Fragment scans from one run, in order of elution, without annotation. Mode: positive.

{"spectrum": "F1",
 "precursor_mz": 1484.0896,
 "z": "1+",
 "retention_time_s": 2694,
 "x": [692.7886, 716.5826, 718.7482, 721.6483, 722.5446, 723.7919, 734.6255, 735.6639, 736.7198, 748.6717, 749.7803, 750.8853, 763.5770, 766.6556, 768.5474, 782.7149, 911.7107, 1425.1364],
 "relInt": [30, 26, 24, 11, 13, 15, 54, 58, 67, 66, 100, 40, 19, 30, 62, 13, 13, 17]}

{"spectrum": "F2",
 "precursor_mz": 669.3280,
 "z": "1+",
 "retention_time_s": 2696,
 "x": [277.2804, 295.2729, 340.0120, 613.5491, 651.2220, 652.3047],
 "relInt": [10, 84, 26, 3, 6, 100]}

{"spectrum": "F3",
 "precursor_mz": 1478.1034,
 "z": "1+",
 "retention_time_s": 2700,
 "x": [692.6132, 716.6312, 717.6863, 718.6030, 732.6110, 734.6818, 744.6875, 746.6987, 748.6653, 760.5975, 761.7203, 762.7032, 771.7209, 774.6256, 786.5867, 901.6895, 943.7075, 1419.1860],
 "relInt": [9, 4, 5, 100, 13, 9, 11, 4, 3, 77, 6, 3, 4, 11, 8, 3, 10, 8]}

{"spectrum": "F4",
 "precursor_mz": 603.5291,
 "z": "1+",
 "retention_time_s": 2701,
 "x": [135.0197, 137.0933, 149.0505, 151.0591, 163.0776, 165.1320, 177.1281, 247.1750, 263.2759, 265.1940, 303.2849, 321.2253, 323.2666, 341.3005, 529.4982, 547.5172, 603.5344],
 "relInt": [5, 1, 3, 2, 3, 2, 1, 12, 1, 68, 2, 17, 2, 2, 11, 2, 100]}

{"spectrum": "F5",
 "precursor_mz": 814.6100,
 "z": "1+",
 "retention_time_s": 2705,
 "x": [120.9650, 124.9987, 164.0069, 184.0718, 185.0753, 186.0760, 651.5307, 673.5108],
 "relInt": [3, 2, 3, 100, 22, 10, 2, 9]}

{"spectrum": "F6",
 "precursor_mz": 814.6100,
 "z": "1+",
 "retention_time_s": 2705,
 "x": [183.9893, 184.9833, 185.9735, 629.5645, 673.5217, 674.5804, 691.5505, 755.4905, 771.5089, 772.5341],
 "relInt": [100, 25, 10, 49, 40, 5, 4, 15, 49, 4]}

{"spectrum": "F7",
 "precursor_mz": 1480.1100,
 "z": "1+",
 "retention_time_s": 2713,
 "x": [693.6024, 718.6368, 719.6433, 720.6067, 732.5956, 733.7111, 734.6664, 746.6630, 748.7206, 760.6691, 761.6599, 762.6069, 774.6987, 775.6625, 787.8385, 944.7235, 945.7601, 1421.1351],
 "relInt": [11, 43, 74, 85, 27, 13, 39, 27, 14, 100, 42, 41, 24, 13, 11, 8, 7, 17]}

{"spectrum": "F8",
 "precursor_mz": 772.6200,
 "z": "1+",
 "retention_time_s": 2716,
 "x": [184.0233, 185.0276, 186.0226, 603.6195, 631.5630, 649.5511, 713.5208, 729.5211, 730.4800, 772.6164],
 "relInt": [100, 14, 6, 3, 12, 6, 4, 58, 5, 2]}

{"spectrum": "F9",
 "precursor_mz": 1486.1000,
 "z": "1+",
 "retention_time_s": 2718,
 "x": [704.6636, 706.5889, 716.8015, 718.5933, 732.6113, 744.8610, 750.6477, 751.6525, 766.6217, 768.6960, 769.6541, 770.6277, 771.2574, 782.7606, 794.7294, 808.8879, 901.8700, 951.4478],
 "relInt": [23, 18, 21, 100, 23, 28, 16, 15, 18, 57, 18, 23, 11, 24, 28, 11, 12, 13]}

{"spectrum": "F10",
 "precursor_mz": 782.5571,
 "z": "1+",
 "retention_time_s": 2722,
 "x": [184.0050, 599.5190, 641.5570, 722.9058, 723.5180],
 "relInt": [68, 18, 5, 4, 100]}

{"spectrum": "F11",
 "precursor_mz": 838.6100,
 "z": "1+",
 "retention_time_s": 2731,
 "x": [184.0186, 185.0045, 186.0089, 652.6762, 653.5894],
 "relInt": [100, 21, 5, 2, 71]}

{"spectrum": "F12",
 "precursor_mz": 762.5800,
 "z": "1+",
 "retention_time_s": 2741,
 "x": [184.0066, 185.0108, 185.9882, 378.2414, 385.2580, 577.5259],
 "relInt": [100, 29, 12, 9, 3, 3]}

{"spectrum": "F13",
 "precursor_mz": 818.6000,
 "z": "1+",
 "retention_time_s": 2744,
 "x": [184.0163, 184.8167, 508.3525, 550.3575, 552.3522, 633.6185, 676.6097, 677.5864, 758.5444, 759.5793],
 "relInt": [100, 3, 3, 10, 3, 27, 2, 33, 8, 14]}

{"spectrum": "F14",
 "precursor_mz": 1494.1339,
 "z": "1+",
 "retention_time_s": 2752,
 "x": [732.6503, 733.6385, 734.6115, 748.6135, 760.6256, 761.6482, 762.6442, 774.6085, 775.7066, 917.6508, 943.7321, 944.7417, 1435.2141],
 "relInt": [5, 10, 89, 14, 100, 13, 4, 14, 2, 6, 8, 5, 8]}

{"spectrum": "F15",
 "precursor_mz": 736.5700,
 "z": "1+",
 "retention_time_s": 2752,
 "x": [124.9989, 184.0719, 185.0754, 186.0762],
 "relInt": [2, 100, 25, 11]}

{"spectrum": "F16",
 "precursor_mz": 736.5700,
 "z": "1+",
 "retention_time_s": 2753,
 "x": [184.0138, 185.0292, 186.0177, 378.2537, 718.5259],
 "relInt": [100, 31, 15, 6, 2]}

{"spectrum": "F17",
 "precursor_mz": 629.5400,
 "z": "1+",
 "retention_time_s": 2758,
 "x": [203.1427, 204.1281, 269.1978, 270.1737, 271.1990, 341.2947, 342.2813, 343.2788, 345.2776],
 "relInt": [3, 3, 4, 6, 5, 70, 100, 53, 6]}

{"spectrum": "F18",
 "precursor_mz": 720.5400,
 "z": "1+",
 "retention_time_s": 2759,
 "x": [184.0250, 185.0073, 186.0275, 280.2458, 577.5640, 578.5732, 579.5575],
 "relInt": [74, 6, 3, 4, 9, 13, 100]}

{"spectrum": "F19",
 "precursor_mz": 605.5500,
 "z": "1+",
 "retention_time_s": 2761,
 "x": [135.1008, 137.0859, 149.0943, 151.1609, 165.1188, 247.1830, 248.2542, 249.1987, 265.2133, 266.2125, 267.2308, 321.2759, 322.2989, 323.3036, 341.3831, 531.5272, 549.4857, 587.4494],
 "relInt": [5, 5, 6, 5, 6, 21, 5, 8, 100, 20, 37, 23, 5, 4, 9, 17, 25, 4]}

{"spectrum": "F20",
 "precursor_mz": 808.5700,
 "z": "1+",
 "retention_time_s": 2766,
 "x": [184.0042, 184.8909, 625.5363, 653.5771, 667.6702, 748.6188, 749.5558, 750.4180],
 "relInt": [100, 4, 14, 6, 2, 2, 83, 3]}

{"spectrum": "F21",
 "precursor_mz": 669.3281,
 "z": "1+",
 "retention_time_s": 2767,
 "x": [277.3417, 295.2599, 339.9846, 557.4315, 613.4603, 614.1334, 650.9321, 652.2491],
 "relInt": [7, 78, 22, 5, 64, 2, 4, 100]}

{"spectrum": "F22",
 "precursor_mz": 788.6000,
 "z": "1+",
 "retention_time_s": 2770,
 "x": [184.0414, 185.0226, 186.0465, 603.5717],
 "relInt": [100, 26, 8, 13]}

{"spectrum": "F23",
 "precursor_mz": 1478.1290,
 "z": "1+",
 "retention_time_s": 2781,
 "x": [692.6038, 717.6136, 718.5787, 719.5533, 732.6038, 734.5969, 744.6188, 745.7058, 746.6138, 748.6806, 758.6158, 760.5923, 761.6252, 762.6437, 774.6035, 786.6465, 943.7288, 1419.0769],
 "relInt": [4, 4, 95, 3, 18, 21, 29, 3, 5, 6, 5, 100, 5, 3, 15, 5, 9, 10]}

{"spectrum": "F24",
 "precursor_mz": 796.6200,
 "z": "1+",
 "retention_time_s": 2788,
 "x": [184.0277, 185.0176, 613.5104, 653.5826, 654.6240, 655.5724, 656.2923, 737.5428],
 "relInt": [85, 5, 3, 7, 16, 100, 4, 12]}

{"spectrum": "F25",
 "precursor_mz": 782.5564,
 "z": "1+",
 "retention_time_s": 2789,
 "x": [184.0525, 599.5272, 627.5687, 641.5698, 723.5312],
 "relInt": [70, 18, 35, 5, 100]}

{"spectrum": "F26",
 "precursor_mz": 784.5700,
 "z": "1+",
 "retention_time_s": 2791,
 "x": [184.0197, 184.9434, 600.5308, 601.5554, 629.5662, 724.5487, 725.5421],
 "relInt": [100, 6, 4, 3, 9, 21, 19]}

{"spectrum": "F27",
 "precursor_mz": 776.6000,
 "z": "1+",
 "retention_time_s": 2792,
 "x": [184.0038, 185.0076, 186.0020, 364.2085, 385.2582, 387.2614, 390.2402, 391.2876, 392.2753, 416.2864, 418.3034, 577.5252, 591.5853, 635.5416, 758.5773],
 "relInt": [100, 27, 10, 2, 6, 24, 66, 3, 19, 2, 4, 2, 6, 5, 14]}

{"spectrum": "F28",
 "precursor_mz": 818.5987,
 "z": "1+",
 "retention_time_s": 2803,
 "x": [184.0045, 184.8328, 508.3573, 550.3361, 633.6093, 676.6390, 677.5712, 758.5859, 759.5596, 774.5552],
 "relInt": [100, 2, 3, 16, 13, 3, 8, 3, 16, 3]}

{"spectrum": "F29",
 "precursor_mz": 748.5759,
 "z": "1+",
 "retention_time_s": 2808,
 "x": [184.0300, 184.9988, 364.2574, 385.2432, 390.2365, 607.5752, 705.5319, 730.5431],
 "relInt": [100, 6, 50, 20, 3, 6, 3, 9]}

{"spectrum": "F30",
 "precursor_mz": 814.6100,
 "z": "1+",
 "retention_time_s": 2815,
 "x": [184.0236, 185.0060, 186.0259, 629.5763, 673.5488, 755.5346, 771.5411],
 "relInt": [100, 22, 6, 22, 3, 5, 3]}

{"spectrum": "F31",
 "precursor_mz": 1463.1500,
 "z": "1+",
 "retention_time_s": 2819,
 "x": [703.6142, 718.5953, 719.5966, 732.6967, 733.6550, 744.5923, 745.6113, 758.6267, 759.6368, 760.6152, 804.7906, 901.6318, 902.6615, 927.6385, 928.6819, 943.6715, 1404.1851],
 "relInt": [3, 100, 90, 12, 14, 99, 97, 14, 15, 6, 3, 7, 8, 7, 8, 6, 11]}

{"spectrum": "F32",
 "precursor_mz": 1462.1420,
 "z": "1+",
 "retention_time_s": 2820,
 "x": [718.5955, 719.2864, 732.6105, 744.6199, 745.5225, 758.6267, 901.6545, 927.7153, 1403.1399],
 "relInt": [98, 2, 14, 100, 2, 14, 6, 8, 7]}

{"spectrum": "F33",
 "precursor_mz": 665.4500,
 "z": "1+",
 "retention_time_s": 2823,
 "x": [552.3979, 553.3683, 608.5450, 609.4249, 610.1769],
 "relInt": [6, 12, 25, 100, 4]}

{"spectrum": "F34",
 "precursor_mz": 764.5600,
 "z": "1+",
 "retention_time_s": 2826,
 "x": [183.9962, 184.9947, 186.0253, 378.2504, 387.2687, 392.2761, 404.2453, 406.2449, 579.5353, 623.5139, 746.5621],
 "relInt": [20, 7, 6, 100, 44, 2, 8, 5, 3, 18, 19]}

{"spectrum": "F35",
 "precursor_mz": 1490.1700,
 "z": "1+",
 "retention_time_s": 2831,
 "x": [718.6040, 719.6319, 720.6743, 744.6095, 745.6110, 746.6237, 758.6348, 759.6397, 760.6647, 770.6928, 771.7228, 772.6326, 927.6230, 928.7129, 929.6387, 1431.1840],
 "relInt": [6, 3, 3, 73, 36, 100, 13, 4, 15, 3, 3, 6, 7, 3, 5, 7]}

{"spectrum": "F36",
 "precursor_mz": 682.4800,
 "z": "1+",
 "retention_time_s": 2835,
 "x": [264.3214, 283.2368, 311.3723, 345.2939, 383.3701, 444.5007, 502.4790, 504.4977, 520.5397, 535.6640, 536.6469, 558.5624, 595.0358, 625.6013, 626.5582, 664.6672, 665.6155, 673.6602],
 "relInt": [80, 8, 7, 34, 6, 10, 100, 15, 42, 15, 72, 45, 10, 15, 21, 16, 39, 44]}

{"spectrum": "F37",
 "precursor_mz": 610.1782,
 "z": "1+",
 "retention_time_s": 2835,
 "x": [149.0435, 167.0540, 221.0825, 239.0929, 281.0490, 285.0074, 299.0593, 344.9731, 355.0667, 400.9813, 415.0329, 418.9920, 440.2038, 441.2054, 496.2646, 497.2678, 498.2705, 553.3297],
 "relInt": [12, 4, 25, 13, 13, 35, 20, 6, 100, 10, 8, 7, 4, 6, 12, 24, 5, 4]}

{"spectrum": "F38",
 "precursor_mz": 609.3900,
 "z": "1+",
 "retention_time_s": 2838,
 "x": [355.0706, 496.3115, 497.3105, 552.3842, 553.3512, 554.0907],
 "relInt": [14, 4, 9, 24, 100, 4]}

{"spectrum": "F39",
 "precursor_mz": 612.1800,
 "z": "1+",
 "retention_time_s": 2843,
 "x": [91.0567, 149.0435, 167.0540, 221.0824, 223.0786, 239.0927, 281.0487, 283.0462, 285.0072, 286.0074, 287.0042, 299.0593, 301.0563, 355.0666, 356.0676, 357.0644, 402.9794, 420.9893],
 "relInt": [30, 57, 17, 58, 22, 29, 23, 17, 100, 46, 77, 41, 32, 36, 21, 54, 26, 20]}

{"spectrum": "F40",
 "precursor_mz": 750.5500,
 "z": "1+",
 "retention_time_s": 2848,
 "x": [184.0271, 185.0247, 185.9793, 266.3139, 359.2324, 361.2538, 364.2411, 365.1614, 387.2818, 390.2552, 392.2780, 609.5485, 732.5444],
 "relInt": [19, 6, 4, 2, 14, 17, 100, 5, 42, 68, 43, 12, 31]}

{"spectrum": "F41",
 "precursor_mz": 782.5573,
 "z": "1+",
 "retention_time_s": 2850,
 "x": [184.0349, 599.5375, 627.5560, 628.2205, 641.5784, 723.5421],
 "relInt": [70, 10, 100, 3, 24, 65]}

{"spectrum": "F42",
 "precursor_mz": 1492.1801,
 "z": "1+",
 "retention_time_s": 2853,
 "x": [718.6444, 720.6697, 732.6277, 744.5837, 745.6558, 746.6533, 747.6323, 748.6543, 760.6487, 772.6027, 773.7427, 774.6476, 929.6968, 1433.2479],
 "relInt": [7, 2, 5, 5, 8, 100, 14, 9, 20, 4, 2, 9, 8, 5]}

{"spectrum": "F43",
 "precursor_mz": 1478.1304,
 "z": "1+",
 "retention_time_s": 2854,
 "x": [718.6003, 720.7142, 732.5742, 733.7040, 734.7041, 744.6125, 746.6404, 747.6224, 748.6617, 758.7305, 759.7847, 760.6311, 761.4971, 772.7198, 774.6281, 901.7139, 943.6691, 1419.2291],
 "relInt": [95, 3, 25, 3, 13, 19, 22, 2, 4, 5, 2, 100, 3, 3, 15, 3, 8, 8]}

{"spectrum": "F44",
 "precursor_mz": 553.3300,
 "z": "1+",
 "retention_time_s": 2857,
 "x": [328.0791, 329.0798, 383.1377, 384.1408, 385.1436, 439.1991, 440.2031, 441.2058, 496.2651, 497.2680, 553.3303],
 "relInt": [4, 2, 4, 21, 24, 5, 41, 75, 22, 100, 5]}

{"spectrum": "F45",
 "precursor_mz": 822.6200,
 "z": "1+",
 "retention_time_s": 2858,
 "x": [184.0079, 185.0015, 185.9870, 763.5613],
 "relInt": [100, 12, 2, 2]}

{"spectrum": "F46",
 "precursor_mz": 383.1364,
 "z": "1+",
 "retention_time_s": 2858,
 "x": [327.0764, 328.0797, 383.1381],
 "relInt": [100, 16, 14]}

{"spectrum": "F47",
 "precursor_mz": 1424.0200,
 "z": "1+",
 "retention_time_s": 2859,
 "x": [678.5486, 704.6656, 705.6510, 706.6335, 718.7040, 719.7106, 720.6616, 721.6587, 732.6438, 734.6184, 746.6376, 859.7913, 889.9498, 902.5758, 903.6581, 904.6006, 929.6541, 1380.2142],
 "relInt": [12, 19, 9, 85, 100, 43, 27, 15, 34, 20, 21, 15, 11, 43, 12, 12, 18, 11]}

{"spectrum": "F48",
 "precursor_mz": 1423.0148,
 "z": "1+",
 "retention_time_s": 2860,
 "x": [678.6661, 679.4719, 693.0186, 703.7447, 704.8252, 705.6511, 717.6948, 718.5688, 720.7481, 732.5678, 747.7604, 821.9465, 889.0250, 901.7115, 902.7538, 903.6741, 1250.8678, 1364.1804],
 "relInt": [10, 13, 10, 34, 16, 40, 25, 49, 100, 20, 12, 10, 14, 56, 13, 52, 10, 29]}

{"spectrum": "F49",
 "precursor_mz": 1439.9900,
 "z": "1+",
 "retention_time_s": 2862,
 "x": [706.5879, 718.6624, 719.8119, 720.6593, 721.6376, 722.7020, 733.8649, 734.8058, 735.7771, 747.6952, 903.6865, 905.4973, 1381.2577],
 "relInt": [3, 7, 22, 100, 28, 13, 4, 11, 4, 6, 8, 2, 5]}

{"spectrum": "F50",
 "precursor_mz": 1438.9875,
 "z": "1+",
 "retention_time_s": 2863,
 "x": [692.6490, 693.6304, 707.6777, 718.5950, 719.6011, 720.6096, 721.6091, 732.7386, 733.7181, 734.6716, 735.6481, 746.6907, 747.6670, 901.8206, 902.7781, 903.7804, 905.0378, 1380.2587],
 "relInt": [4, 9, 3, 64, 70, 100, 76, 9, 10, 18, 14, 8, 6, 11, 15, 4, 4, 14]}

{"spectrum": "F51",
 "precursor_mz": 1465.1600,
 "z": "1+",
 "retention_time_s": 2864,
 "x": [718.6069, 719.6210, 720.6211, 721.6504, 732.5926, 733.6807, 744.6021, 745.6505, 746.6509, 747.6375, 759.5938, 760.7192, 761.7024, 901.5984, 902.6376, 929.7721, 930.8267, 1406.1477],
 "relInt": [61, 58, 33, 27, 12, 12, 17, 20, 98, 100, 5, 17, 12, 7, 7, 4, 6, 15]}

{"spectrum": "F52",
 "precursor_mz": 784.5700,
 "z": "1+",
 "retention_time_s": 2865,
 "x": [184.0187, 185.0047, 599.5861, 600.5543, 629.5938, 643.6005, 724.5438, 725.5359],
 "relInt": [100, 6, 2, 2, 10, 5, 18, 19]}

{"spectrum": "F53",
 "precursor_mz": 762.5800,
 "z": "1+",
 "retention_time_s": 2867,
 "x": [184.0170, 184.9992, 186.0200, 378.2631, 577.5140],
 "relInt": [100, 27, 12, 3, 4]}

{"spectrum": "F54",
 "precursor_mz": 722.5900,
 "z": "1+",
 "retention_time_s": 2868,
 "x": [124.9989, 184.0719, 185.0755, 186.0762],
 "relInt": [3, 100, 26, 12]}

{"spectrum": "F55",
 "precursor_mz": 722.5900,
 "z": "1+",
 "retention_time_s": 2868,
 "x": [183.9997, 185.0044, 186.0225, 364.2695, 607.4331, 663.4606],
 "relInt": [100, 31, 12, 6, 4, 51]}

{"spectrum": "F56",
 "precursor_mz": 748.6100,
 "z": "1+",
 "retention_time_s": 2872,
 "x": [184.0298, 185.0065, 186.0022, 364.2544, 385.2690],
 "relInt": [100, 28, 11, 10, 4]}

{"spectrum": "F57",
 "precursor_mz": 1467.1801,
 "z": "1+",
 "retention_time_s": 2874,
 "x": [718.6858, 719.6378, 720.6212, 721.6221, 722.5609, 734.6455, 735.6572, 746.6373, 747.6346, 748.5969, 749.6477, 760.6281, 761.6389, 903.6753, 904.6641, 929.7262, 930.7760, 1408.2656],
 "relInt": [3, 5, 87, 85, 3, 14, 14, 89, 100, 8, 5, 16, 20, 6, 9, 6, 9, 13]}

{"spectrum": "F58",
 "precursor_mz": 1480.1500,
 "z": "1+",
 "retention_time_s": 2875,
 "x": [718.6005, 719.6240, 720.6096, 721.5757, 733.6426, 734.5878, 735.5719, 746.6095, 747.6956, 748.6829, 760.5943, 761.5812, 762.6746, 774.6022, 903.7319, 917.6490, 943.7319, 1421.1221],
 "relInt": [6, 10, 100, 3, 5, 41, 3, 54, 7, 10, 77, 11, 7, 15, 5, 5, 11, 9]}

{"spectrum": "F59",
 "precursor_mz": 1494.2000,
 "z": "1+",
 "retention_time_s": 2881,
 "x": [720.6505, 721.6222, 722.7039, 734.6379, 746.6471, 747.6470, 748.6313, 760.6055, 761.6364, 762.6801, 772.6908, 773.6732, 774.6290, 788.6558, 929.5773, 930.7372, 931.7224, 1435.2635],
 "relInt": [12, 6, 4, 14, 71, 100, 65, 22, 20, 12, 4, 7, 15, 3, 5, 8, 5, 11]}

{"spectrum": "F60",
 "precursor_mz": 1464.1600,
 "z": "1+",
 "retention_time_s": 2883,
 "x": [718.6133, 719.7089, 720.6182, 732.6854, 734.6505, 744.6256, 745.7744, 746.6565, 758.7029, 760.6542, 901.7373, 903.7859, 927.7283, 929.7791, 944.7825, 1405.1594],
 "relInt": [54, 5, 37, 12, 6, 29, 5, 100, 5, 12, 6, 2, 3, 4, 2, 7]}

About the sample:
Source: Homo sapiens
Mass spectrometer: LTQ Orbitrap Velos
Preparation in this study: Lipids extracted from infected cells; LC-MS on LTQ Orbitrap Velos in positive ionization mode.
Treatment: icSARS-CoV delta ORF6 mutant infection
Time: 12 h post-infection
Strain: 2B4
Method: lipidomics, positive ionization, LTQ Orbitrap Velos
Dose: MOI 5
Material: cells
Dataset: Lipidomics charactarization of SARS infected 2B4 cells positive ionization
